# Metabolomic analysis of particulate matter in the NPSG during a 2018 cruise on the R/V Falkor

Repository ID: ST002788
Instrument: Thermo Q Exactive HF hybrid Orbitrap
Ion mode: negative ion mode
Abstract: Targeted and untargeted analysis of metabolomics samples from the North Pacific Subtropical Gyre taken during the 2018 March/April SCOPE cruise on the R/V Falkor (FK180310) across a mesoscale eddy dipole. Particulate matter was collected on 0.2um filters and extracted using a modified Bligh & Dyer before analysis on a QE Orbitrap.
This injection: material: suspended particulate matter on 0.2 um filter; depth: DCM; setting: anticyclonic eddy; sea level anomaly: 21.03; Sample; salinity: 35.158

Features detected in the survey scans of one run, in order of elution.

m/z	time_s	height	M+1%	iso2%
112.998	591	7.7e4	-	-
263.114	592	1.2e5	-	-
157.015	592	8.5e4	-	-
114.019	593	1.3e5	-	-
217.071	593	1.1e5	-	-
61.009	593	9.4e4	-	-
71.013	593	9.4e4	-	-
162.066	593	8.2e4	-	-
267.072	594	3.2e5	-	-
213.073	594	8.7e4	-	-
201.113	594	6.4e4	-	-
247.082	594	5.8e4	-	-
145.061	595	1.5e5	-	-
149.994	595	1.3e5	-	-
149.046	595	6.1e4	-	-
60.869	595	4.4e5	-	-
61.027	595	2.1e5	-	-
219.087	595	2.0e5	-	-
198.955	595	5.6e4	-	-
273.135	596	1.1e5	-	-
80.011	596	9.5e4	-	-
203.056	596	7.9e4	-	-
135.970	597	2.4e5	-	-
96.911	597	1.7e5	-	-
116.933	597	1.7e5	-	-
61.017	598	5.6e5	-	-
103.039	598	1.1e5	-	-
117.003	598	6.7e4	-	-
161.081	599	2.4e5	-	-
113.060	599	1.1e5	-	-
127.896	599	9.0e4	-	-
173.045	600	6.0e5	-	-
389.126	600	3.6e5	-	-
115.075	600	3.3e5	-	-
173.082	600	1.3e5	-	-
171.102	600	8.6e4	-	-
91.029	601	6.7e5	-	-
118.040	601	4.6e5	-	-
120.056	601	4.5e5	-	-
130.040	601	4.1e5	-	-
121.051	601	4.1e5	-	-
105.045	601	4.0e5	-	-
157.051	601	3.5e5	-	-
148.051	601	3.4e5	-	-
171.067	601	3.4e5	-	-
92.024	601	3.2e5	-	-
133.051	601	3.2e5	-	-
136.051	601	3.0e5	-	-
122.035	601	2.9e5	-	-
123.055	601	2.7e5	-	-
189.077	601	2.2e5	-	-
110.035	601	1.8e5	-	-
375.119	601	1.6e5	-	-
138.066	601	1.6e5	-	-
201.077	601	1.6e5	-	-
146.071	601	1.5e5	-	-
149.046	601	1.5e5	-	-
121.040	601	1.4e5	-	-
391.123	601	1.3e5	-	-
198.078	601	1.2e5	-	-
123.901	602	4.8e5	-	-
352.146	602	2.9e5	-	-
163.062	602	2.2e5	-	-
377.086	602	1.6e5	-	-
124.051	602	1.5e5	-	-
363.079	602	1.0e5	-	-
307.140	602	9.1e4	-	-
348.870	603	2.7e5	-	-
249.098	603	1.1e5	-	-
153.018	603	6.9e4	-	-
166.054	604	2.0e5	-	-
60.974	604	1.6e5	-	-
203.092	606	1.6e5	-	-
243.124	606	1.3e5	-	-
155.070	606	7.1e4	-	-
159.066	606	3.8e5	-	-
61.036	606	2.4e5	-	-
61.027	606	2.2e5	-	-
171.138	606	1.6e5	-	-
61.010	606	1.4e5	-	-
94.913	606	1.3e5	-	-
128.034	606	1.1e5	-	-
101.034	607	1.1e5	-	-
237.124	607	1.1e5	-	-
60.869	608	4.9e5	-	-
227.324	608	1.9e5	-	-
241.108	608	7.0e4	-	-
115.003	609	5.3e5	-	-
65.013	609	3.0e5	-	-
82.040	609	2.8e5	-	-
81.045	609	2.8e5	-	-
127.039	609	2.6e5	-	-
108.019	609	1.7e5	-	-
95.024	609	1.6e5	-	-
256.236	609	9.8e4	-	-
201.113	609	9.0e4	-	-
100.039	609	8.9e4	-	-
157.997	609	7.7e4	-	-
346.872	610	4.4e5	-	-
277.130	610	2.0e5	-	-
333.156	610	9.0e4	-	-
121.028	611	3.4e5	-	-
125.899	611	2.0e5	-	-
71.013	611	1.8e5	-	-
187.097	611	1.3e5	-	-
173.008	612	1.0e5	-	-
157.015	612	8.0e4	-	-
60.967	613	5.0e5	-	-
61.002	613	4.6e5	-	-
120.056	613	4.4e5	-	-
148.051	613	4.4e5	-	-
60.869	613	4.1e5	-	-
118.040	613	4.0e5	-	-
130.040	613	3.9e5	-	-
134.035	613	3.7e5	-	-
171.067	613	3.4e5	-	-
82.029	613	3.3e5	-	-
105.045	613	3.3e5	-	-
150.066	613	2.8e5	-	-
177.077	613	1.6e5	-	-
111.019	613	8.3e4	-	-
187.061	614	2.8e5	-	-
196.025	614	1.4e5	-	-
155.999	615	2.5e5	-	-
103.998	615	9.7e4	-	-
101.060	616	2.0e5	-	-
245.103	616	6.8e4	-	-
97.065	618	1.5e5	-	-
171.138	618	1.2e5	-	-
93.033	619	2.5e5	-	-
115.075	621	3.8e5	-	-
206.075	621	1.5e5	-	-
60.979	621	1.4e5	-	-
60.957	622	2.7e5	-	-
99.044	622	2.4e5	-	-
84.008	622	1.7e5	-	-
256.236	622	8.0e4	-	-
203.056	622	7.7e4	-	-
174.889	623	1.2e5	-	-
173.081	624	1.0e5	-	-
187.097	625	1.4e5	-	-
60.870	626	5.6e5	-	-
123.901	626	4.1e5	-	-
96.976	626	2.0e5	-	-
83.049	626	1.0e5	-	-
117.091	626	9.3e4	-	-
60.967	626	5.1e5	-	-
173.008	627	1.2e5	-	-
132.056	628	6.4e5	-	-
91.029	628	5.2e5	-	-
163.062	628	3.1e5	-	-
136.051	628	2.8e5	-	-
95.979	628	2.7e5	-	-
65.013	628	2.5e5	-	-
150.066	628	2.5e5	-	-
94.913	628	2.1e5	-	-
107.024	628	1.8e5	-	-
110.035	628	1.4e5	-	-
198.078	628	1.4e5	-	-
144.056	628	1.2e5	-	-
113.060	629	8.6e4	-	-
155.070	629	8.1e4	-	-
129.018	630	5.2e5	-	-
134.960	630	3.3e5	-	-
128.034	631	1.1e5	-	-
135.982	631	8.8e4	-	-
289.130	632	1.6e5	-	-
172.957	633	1.8e5	-	-
149.046	633	8.8e4	-	-
80.011	634	1.1e5	-	-
76.969	635	6.3e5	-	-
60.869	635	5.1e5	-	-
157.997	635	6.3e4	-	-
129.091	636	1.5e5	-	-
237.124	636	1.0e5	-	-
154.947	636	9.8e4	-	-
60.869	637	4.3e5	-	-
255.233	637	3.8e5	-	-
171.138	637	1.1e5	-	-
134.981	638	6.5e5	-	-
140.965	638	3.5e5	-	-
171.102	638	1.2e5	-	-
127.896	638	9.9e4	-	-
91.029	640	4.2e5	-	-
74.024	640	1.4e5	-	-
157.015	640	1.3e5	-	-
187.097	640	1.1e5	-	-
82.953	640	1.0e5	-	-
351.041	641	6.1e5	-	-
133.984	641	6.1e5	-	-
149.994	641	1.6e5	-	-
227.326	642	1.8e5	-	-
213.073	642	1.2e5	-	-
61.003	643	3.0e5	-	-
192.972	643	2.3e5	-	-
189.040	643	2.0e5	-	-
233.103	643	9.5e4	-	-
101.034	643	8.2e4	-	-
60.967	644	6.1e5	-	-
61.017	644	5.9e5	-	-
